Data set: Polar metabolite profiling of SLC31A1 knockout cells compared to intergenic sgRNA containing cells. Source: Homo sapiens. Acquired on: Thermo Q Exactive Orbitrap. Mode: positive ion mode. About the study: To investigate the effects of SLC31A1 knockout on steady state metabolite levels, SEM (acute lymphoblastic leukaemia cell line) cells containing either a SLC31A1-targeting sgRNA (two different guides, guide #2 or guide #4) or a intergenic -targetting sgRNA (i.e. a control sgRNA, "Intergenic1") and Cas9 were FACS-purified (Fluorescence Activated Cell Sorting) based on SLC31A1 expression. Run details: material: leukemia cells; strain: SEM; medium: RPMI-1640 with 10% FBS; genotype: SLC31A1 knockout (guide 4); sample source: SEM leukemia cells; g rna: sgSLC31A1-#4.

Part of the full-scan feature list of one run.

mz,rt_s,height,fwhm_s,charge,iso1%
383.217,526,2.5e5,60,-,-
152.034,528,1.7e6,15,-,-
395.015,528,7.4e5,21,-,-
193.061,529,1.2e6,14,-,-
276.119,529,4.0e5,13,-,-
74.096,530,1.9e6,14,-,-
78.067,530,1.6e6,13,-,-
110.071,531,1.6e6,13,-,-
271.044,531,2.8e5,8,-,-
131.107,531,2.6e5,13,-,-
107.065,533,2.1e6,10,-,-
164.085,533,1.9e6,11,-,-
219.116,533,9.5e5,20,-,-
132.059,533,5.5e5,14,-,-
362.083,533,4.8e5,6,-,-
98.984,533,4.6e5,7,-,-
86.096,533,3.8e5,8,-,-
274.111,533,3.8e5,16,-,-
402.132,533,3.0e5,6,-,-
277.199,533,2.8e5,9,-,-
416.997,533,2.8e5,9,-,-
157.074,533,2.6e5,8,-,-
274.139,533,2.2e5,8,-,-
124.999,534,2.0e6,7,-,-
280.092,534,1.7e6,9,-,-
355.023,534,1.1e6,18,-,-
135.096,534,5.6e5,9,-,-
117.076,534,3.6e5,9,-,-
284.106,534,3.4e5,5,-,-
355.068,535,1.1e6,31,-,-
164.091,535,8.9e5,17,-,-
133.074,535,8.5e5,7,-,-
294.109,535,4.2e5,10,-,-
124.073,535,3.1e5,13,-,-
114.066,535,3.0e5,7,-,-
191.164,535,2.6e5,11,-,-
240.099,535,2.3e5,6,-,-
104.107,536,1.8e6,11,-,-
259.108,536,1.4e6,11,-,-
299.123,536,4.7e5,17,-,-
